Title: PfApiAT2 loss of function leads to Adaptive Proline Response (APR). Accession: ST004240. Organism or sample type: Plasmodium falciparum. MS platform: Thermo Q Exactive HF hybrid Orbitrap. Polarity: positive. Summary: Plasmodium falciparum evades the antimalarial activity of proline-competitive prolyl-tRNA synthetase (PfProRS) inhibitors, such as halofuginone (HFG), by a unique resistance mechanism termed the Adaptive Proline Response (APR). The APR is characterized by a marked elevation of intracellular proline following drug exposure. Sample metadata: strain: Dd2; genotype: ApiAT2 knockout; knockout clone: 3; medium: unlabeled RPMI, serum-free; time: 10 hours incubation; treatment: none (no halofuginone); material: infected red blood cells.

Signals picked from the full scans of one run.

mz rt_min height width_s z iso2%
145.169 0.38 2.1e6 1 1 -
170.026 0.38 3.3e5 1 - -
141.000 0.38 2.5e6 2 1 3
212.074 0.38 7.4e5 1 1 19
236.071 0.38 5.8e5 2 1 -
144.138 0.38 3.4e5 13 1 -
210.058 0.38 3.1e5 1 - -
86.096 0.38 3.1e5 2 - -
124.087 0.38 2.1e6 1 - -
100.112 0.38 1.4e6 2 1 -
163.133 0.38 1.2e6 25 - -
103.131 0.38 1.1e6 5 - -
80.948 0.38 1.1e6 1 - -
104.107 0.38 7.1e5 1 1 -
130.159 0.38 6.3e5 2 - -
117.139 0.38 5.5e5 2 - -
284.331 0.38 4.9e5 7 1 -
111.092 0.38 4.7e5 3 - -
101.071 0.38 4.2e5 5 - -
107.967 0.38 3.9e5 2 - -
118.123 0.38 3.7e5 5 - -
520.508 0.38 2.6e5 3 1 -
760.583 0.38 2.6e5 2 1 -
90.977 0.39 3.8e5 2 - -
226.951 0.39 2.7e5 2 - -
104.107 0.39 7.2e5 3 1 -
104.107 0.44 5.9e5 1 - -
103.131 0.46 7.1e5 1 - -
128.143 0.47 7.5e5 5 - -
130.159 0.47 7.4e5 4 1 -
145.170 0.47 7.3e5 2 - -
104.107 0.47 5.7e5 2 - -
144.982 0.47 5.4e5 24 - -
324.076 0.47 4.0e5 26 - -
114.092 0.47 3.1e5 17 - -
145.170 0.50 5.3e5 6 - -
104.107 0.50 4.2e5 4 - -
130.159 0.52 5.9e5 3 - -
100.112 0.54 4.2e5 19 - -
130.159 0.55 6.1e5 2 - -
128.143 0.55 5.9e5 2 - -
118.065 0.56 4.9e5 3 - -
158.027 0.58 2.8e6 4 - -
128.143 0.59 5.5e5 5 - -
118.065 0.62 5.5e5 6 - -
158.027 0.62 2.7e6 1 - -
130.159 0.67 6.0e5 3 - -
128.143 0.67 4.6e5 17 - -
118.065 0.69 5.0e5 2 - -
130.159 0.69 5.6e5 1 - -
158.027 0.71 2.8e6 5 - -
296.045 0.72 9.7e5 35 - -
130.159 0.75 6.0e5 4 - -
158.027 0.77 3.1e6 20 - -
118.065 0.78 4.9e5 2 - -
130.159 0.81 6.2e5 4 - -
163.133 0.84 1.1e6 5 - -
130.159 0.87 5.9e5 2 - -
118.065 0.89 5.2e5 5 - -
114.092 0.89 3.0e5 17 - -
118.065 0.91 4.4e5 1 - -
130.159 0.93 5.7e5 3 - -
250.987 0.96 7.0e5 33 - -
272.969 0.96 2.6e5 38 - -
265.003 0.98 2.8e5 34 - -
130.159 1.02 6.0e5 6 - -
163.133 1.04 1.2e6 11 - -
163.133 1.06 1.1e6 2 - -
163.133 1.08 1.3e6 3 1 -
130.159 1.08 6.5e5 6 - -
223.988 1.08 3.5e5 61 - -
114.092 1.08 3.4e5 11 - -
158.027 1.10 3.0e6 5 - -
144.982 1.13 3.5e5 38 - -
130.159 1.15 5.3e5 1 - -
158.027 1.16 2.9e6 2 - -
130.159 1.17 5.6e5 1 - -
163.133 1.17 1.2e6 5 - -
130.159 1.20 5.3e5 2 - -
158.027 1.22 3.1e6 3 - -
489.356 1.26 2.9e5 5 1 -
364.341 1.27 8.7e5 6 1 -
336.310 1.27 3.5e5 7 1 -
319.284 1.27 3.2e5 7 - -
296.045 1.27 6.1e5 26 1 -
163.133 1.29 1.2e6 11 - -
130.159 1.29 5.9e5 13 - -
100.076 1.29 3.7e5 51 - -
187.225 1.31 8.3e5 63 - -
436.399 1.33 2.9e5 5 1 -
230.140 1.34 5.7e5 54 - -
114.092 1.34 3.1e5 15 - -
164.092 1.34 2.7e5 44 - -
408.368 1.36 8.8e5 6 1 4
488.325 1.36 3.1e5 6 - -
158.027 1.37 3.0e6 13 - -
380.336 1.40 3.3e5 8 1 -
460.293 1.40 3.3e5 9 1 -
163.133 1.42 1.1e6 2 - -
385.178 1.45 5.1e5 7 1 -
265.003 1.46 6.4e5 15 - -
371.162 1.47 7.7e5 6 1 5
452.394 1.47 3.3e5 8 1 -
250.987 1.48 2.2e6 8 1 -
424.363 1.48 5.1e5 3 1 4
357.146 1.48 4.3e5 5 1 -
504.320 1.48 2.7e5 3 1 -
74.096 1.49 1.8e6 7 - -
616.176 1.49 3.4e5 11 - -
163.133 1.49 1.0e6 4 - -
102.128 1.49 2.7e5 2 - -
158.027 1.51 2.9e6 2 - -
158.027 1.54 2.8e6 2 - -
102.128 1.54 3.3e5 5 - -
429.318 1.55 4.0e5 3 1 -
214.081 1.56 2.6e5 8 - -
214.085 1.57 2.7e5 3 - -
230.140 1.58 5.6e5 15 - -
794.684 1.58 5.0e5 4 1 25
768.667 1.59 4.1e5 4 1 14
766.653 1.59 8.6e5 5 1 -
740.638 1.60 4.1e5 4 1 -
764.638 1.60 3.2e5 4 - -
792.670 1.60 6.2e5 4 1 -
680.580 1.60 5.3e5 4 1 -
780.669 1.60 2.5e5 4 1 -
367.335 1.62 1.3e6 6 1 -
269.226 1.62 4.2e5 5 1 -
627.535 1.62 4.1e5 5 - -
656.581 1.62 2.9e5 6 1 -
668.617 1.62 2.6e5 3 1 -
70.951 1.62 8.4e5 1 - -
610.183 1.62 4.6e5 4 - -
678.565 1.62 3.8e5 5 1 -
684.201 1.62 3.0e5 3 1 -
684.554 1.63 2.4e6 5 - -
645.543 1.63 1.4e6 5 - -
665.590 1.63 8.1e5 5 - -
361.273 1.63 7.4e5 5 1 -
666.602 1.63 6.3e5 4 1 -
671.560 1.63 5.0e5 5 1 -
709.513 1.63 4.7e5 5 - -
691.526 1.63 4.2e5 4 1 -
674.570 1.63 3.7e5 5 - -
655.569 1.63 3.3e5 5 - -
532.439 1.63 3.2e5 3 1 -
73.618 1.63 3.2e5 5 - -
693.541 1.63 3.1e5 5 1 27
515.412 1.63 3.1e5 4 - -
670.546 1.63 2.9e5 4 - -
605.550 1.63 2.0e6 5 1 10
680.478 1.63 1.9e6 5 1 -
665.510 1.63 9.1e5 6 1 -
623.562 1.63 3.8e5 3 - -
652.586 1.63 3.6e5 4 1 -
591.534 1.63 3.5e5 5 - -
71.175 1.63 3.2e5 4 - -
668.528 1.63 3.1e5 4 - -
607.391 1.63 2.9e5 5 - -
589.518 1.63 2.6e5 5 - -
649.558 1.63 2.7e5 4 - -
629.550 1.63 2.6e5 5 1 -
659.543 1.64 3.3e6 5 - -
685.558 1.64 1.1e6 5 - -
70.951 1.64 1.1e6 3 - -
621.545 1.64 1.1e6 5 - -
669.544 1.64 7.2e5 5 - -
73.394 1.64 6.7e5 5 - -
657.528 1.64 6.4e5 5 - -
599.503 1.64 4.9e5 6 1 -
363.289 1.64 4.7e5 5 - -
625.519 1.64 4.5e5 6 - -
650.570 1.64 3.7e5 5 1 -
70.839 1.64 3.4e5 4 - -
73.505 1.64 2.6e5 5 - -
601.518 1.64 1.7e6 5 1 -
626.571 1.64 1.1e6 4 1 -
682.539 1.64 8.3e5 4 1 -
646.544 1.64 7.6e5 5 1 -
287.236 1.64 5.0e5 5 1 -
387.289 1.64 4.2e5 5 - -
611.184 1.64 2.8e5 4 - -
708.554 1.64 2.7e5 4 - -
680.522 1.64 2.6e5 5 1 -
619.529 1.65 1.8e6 5 1 -
708.510 1.65 1.0e6 5 - -
624.555 1.65 1.0e6 4 1 -
667.527 1.65 7.4e5 6 - -
335.257 1.65 7.1e5 4 1 -
598.540 1.65 6.3e5 4 1 -
327.289 1.65 6.1e5 5 - -
593.514 1.65 3.9e5 4 - -
285.221 1.65 3.8e5 5 - -
359.257 1.65 3.3e5 4 1 -
537.166 1.65 3.0e5 4 - -
643.527 1.65 3.1e6 5 1 -
617.512 1.65 2.8e6 5 1 -
608.525 1.65 2.6e6 4 1 -
641.512 1.65 2.0e6 5 1 -
615.496 1.65 1.6e6 5 - -
656.524 1.65 1.5e6 4 - -
575.503 1.65 1.1e6 6 1 -
639.496 1.65 1.1e6 6 1 -
584.524 1.65 9.1e5 4 1 -
595.529 1.65 9.0e5 4 1 -
70.727 1.65 8.7e5 5 - -
73.716 1.65 8.5e5 5 - -
263.236 1.65 8.0e5 4 - -
622.543 1.65 6.1e5 5 1 -
70.503 1.65 5.4e5 5 - -
654.566 1.65 5.4e5 6 - -
648.555 1.65 5.4e5 4 - -
71.063 1.65 4.1e5 4 - -
325.273 1.65 3.9e5 4 - -
70.950 1.65 3.7e5 3 - -
73.827 1.65 3.3e5 5 - -
70.726 1.65 2.9e5 5 - -
73.170 1.65 2.9e5 4 - -
73.714 1.65 2.8e5 5 - -
591.498 1.66 8.0e5 5 1 -
311.257 1.66 8.2e5 4 1 -
630.508 1.66 5.6e5 4 1 -
606.510 1.66 4.9e5 4 1 -
652.552 1.66 3.4e5 5 - -
621.309 1.66 2.8e5 4 1 -
613.481 1.67 4.9e5 3 1 -
582.509 1.67 4.0e5 4 1 -
588.446 1.67 6.2e5 3 1 -
496.421 1.67 4.9e5 2 - -
536.165 1.67 4.9e5 4 - -
614.440 1.67 4.1e5 4 1 -
70.922 1.67 2.9e5 3 - -
650.535 1.67 2.6e5 4 - -
447.346 1.68 2.9e6 3 1 6
323.163 1.68 2.6e6 3 1 -
468.389 1.68 1.3e6 2 1 -
371.315 1.68 1.1e6 4 1 -
70.810 1.68 1.0e6 3 - -
603.310 1.68 9.1e5 3 1 10
682.361 1.68 8.3e5 4 1 -
72.702 1.68 8.3e5 3 - -
616.499 1.68 7.4e5 6 - -
518.339 1.68 6.1e5 4 - -
473.344 1.68 5.6e5 2 1 -
634.648 1.68 5.2e5 3 1 -
601.352 1.68 5.1e5 3 1 -
71.086 1.68 4.8e5 2 - -
461.362 1.68 4.5e5 3 1 -
549.488 1.68 4.2e5 4 - -
433.330 1.68 3.9e5 6 1 -
676.549 1.68 3.8e5 6 - -
659.286 1.68 3.7e5 5 - -
70.809 1.68 3.5e5 3 - -
399.346 1.68 3.5e5 4 - -
626.534 1.68 3.4e5 3 - -
275.164 1.68 3.3e5 4 - -
72.701 1.68 2.9e5 2 - -
573.487 1.68 2.8e5 4 - -
618.565 1.68 2.7e5 3 1 -
371.101 1.68 2.7e5 3 - -
548.346 1.68 2.7e5 2 - -
632.580 1.68 2.6e5 2 1 -
72.814 1.68 2.6e5 2 - -
173.119 1.68 2.6e5 6 - -
575.283 1.69 3.9e5 2 - -
167.034 1.70 7.4e5 5 - -
409.183 1.70 5.7e5 4 1 20
113.133 1.70 2.9e5 5 - -
172.115 1.70 1.8e6 6 - -
545.350 1.70 5.1e5 5 - -
280.162 1.70 3.4e5 6 - -
293.174 1.70 3.3e5 6 - -
190.050 1.71 2.9e5 5 - -
263.046 1.71 2.7e5 2 - -
431.234 1.71 1.2e6 4 1 -
560.385 1.71 1.1e6 4 - -
363.214 1.71 3.4e5 4 - -
420.331 1.71 2.9e5 5 - -
429.372 1.72 2.9e6 4 1 7
250.086 1.72 2.7e6 4 1 -
279.159 1.72 1.7e6 6 - -
413.266 1.72 8.4e5 4 1 -
150.026 1.72 7.5e5 5 - -
377.228 1.72 5.1e5 5 - -
403.232 1.72 4.7e5 4 1 -
561.389 1.72 3.6e5 4 - -
116.053 1.72 3.4e5 6 - -
362.211 1.73 1.3e6 4 - -
431.351 1.73 6.0e5 3 - -
232.075 1.73 3.9e5 4 1 -
436.341 1.73 4.0e5 3 - -
544.421 1.74 9.3e5 5 1 -
546.437 1.74 5.2e5 7 1 -
475.297 1.74 4.4e5 2 - -
459.216 1.74 4.3e5 4 - -
398.232 1.74 4.2e5 3 - -
361.222 1.74 4.2e5 4 - -
345.124 1.74 4.1e5 4 1 -
153.054 1.74 4.0e5 4 - -
381.336 1.74 3.6e5 3 - -
441.297 1.74 3.3e5 4 1 -
463.378 1.75 1.1e6 9 1 -
333.145 1.75 1.1e6 2 1 -
205.086 1.75 6.7e5 4 - -
484.254 1.75 6.6e5 3 1 -
227.128 1.75 5.7e5 14 - -
251.046 1.75 5.5e5 3 - -
445.367 1.75 5.2e5 9 1 -
556.457 1.75 4.6e5 8 1 -
345.256 1.75 2.7e5 3 - -
161.096 1.75 1.7e6 4 1 -
163.075 1.75 1.3e6 3 1 -
313.143 1.75 5.2e5 3 1 -
130.159 1.75 4.1e5 4 - -
521.420 1.75 2.7e5 6 - -
343.153 1.76 2.9e5 3 - -
483.368 1.77 3.0e5 6 - -
269.247 1.77 3.0e5 3 - -
519.407 1.77 4.0e5 5 - -
523.360 1.78 4.6e5 5 1 -
229.143 1.78 2.9e6 5 1 -
553.390 1.78 1.9e6 2 1 -
495.404 1.78 1.1e6 5 1 -
358.201 1.78 6.7e5 3 1 -
539.392 1.78 4.5e5 2 1 -
297.242 1.78 4.1e5 10 - -
70.951 1.78 2.6e5 3 - -
530.442 1.79 2.8e6 7 1 8
467.373 1.79 2.3e6 4 1 -
507.365 1.79 2.1e6 3 1 -
493.388 1.79 1.5e6 4 1 -
488.394 1.79 1.3e6 6 1 -
516.426 1.79 1.3e6 6 - -
533.381 1.79 1.1e6 3 1 -
518.405 1.79 9.6e5 5 - -
514.410 1.79 9.1e5 6 1 -
535.397 1.79 8.8e5 3 1 -
645.542 1.79 8.7e5 5 - -
474.378 1.79 8.3e5 6 - -
526.410 1.79 6.1e5 6 1 -
245.138 1.79 5.9e5 6 - -
453.357 1.79 5.3e5 5 1 -
215.128 1.79 5.3e5 5 - -
493.350 1.79 4.9e5 3 1 -
500.394 1.79 4.2e5 6 - -
479.334 1.79 4.0e5 4 - -
491.373 1.79 3.8e5 4 - -
549.376 1.79 3.4e5 6 - -
479.373 1.79 3.4e5 8 1 -
279.231 1.79 3.2e5 9 - -
565.407 1.79 2.9e5 2 - -
598.256 1.79 2.8e5 3 - -
542.441 1.79 2.7e5 7 - -
551.393 1.79 2.7e5 5 - -
576.465 1.79 2.7e5 4 - -
598.540 1.79 5.2e5 4 - -
425.326 1.79 2.8e5 7 - -
617.511 1.80 2.5e6 5 1 -
385.346 1.80 2.4e6 4 1 -
299.257 1.80 4.6e5 7 - -
620.532 1.80 3.3e5 4 - -
576.506 1.80 3.0e5 3 - -
603.534 1.80 1.8e6 4 - -
454.264 1.80 1.6e6 4 - -
605.550 1.80 1.4e6 3 - -
431.094 1.80 1.3e6 2 1 -
595.529 1.80 8.5e5 4 - -
597.252 1.80 8.4e5 4 - -
601.519 1.80 7.5e5 4 - -
311.258 1.80 7.4e5 5 - -
626.570 1.80 6.9e5 4 1 -
481.388 1.80 6.2e5 5 1 -
161.132 1.80 5.8e5 3 - -
327.289 1.80 5.7e5 4 - -
624.555 1.80 4.9e5 5 - -
517.371 1.80 4.6e5 2 1 60
592.297 1.80 4.1e5 6 - -
517.429 1.80 3.8e5 7 - -
586.540 1.80 2.6e5 4 - -
521.381 1.80 4.7e5 4 - -
512.415 1.80 3.1e5 3 1 -
483.404 1.80 3.1e5 4 - -
460.363 1.80 2.8e5 5 - -
243.210 1.81 4.2e5 2 - -
149.132 1.81 3.5e5 3 - -
370.345 1.81 3.1e5 2 - -
365.320 1.81 3.0e5 4 - -
476.337 1.81 2.9e5 4 - -
250.987 1.81 2.0e6 4 - -
342.308 1.81 9.0e5 4 - -
575.503 1.81 7.2e5 4 - -
604.537 1.81 7.2e5 4 - -
285.242 1.81 6.7e5 4 - -
265.003 1.81 6.5e5 4 - -
621.545 1.81 5.5e5 4 - -
368.339 1.81 4.7e5 4 - -
609.526 1.81 4.5e5 4 - -
147.117 1.81 4.5e5 3 - -
175.148 1.81 4.4e5 3 - -
135.117 1.81 4.1e5 3 - -
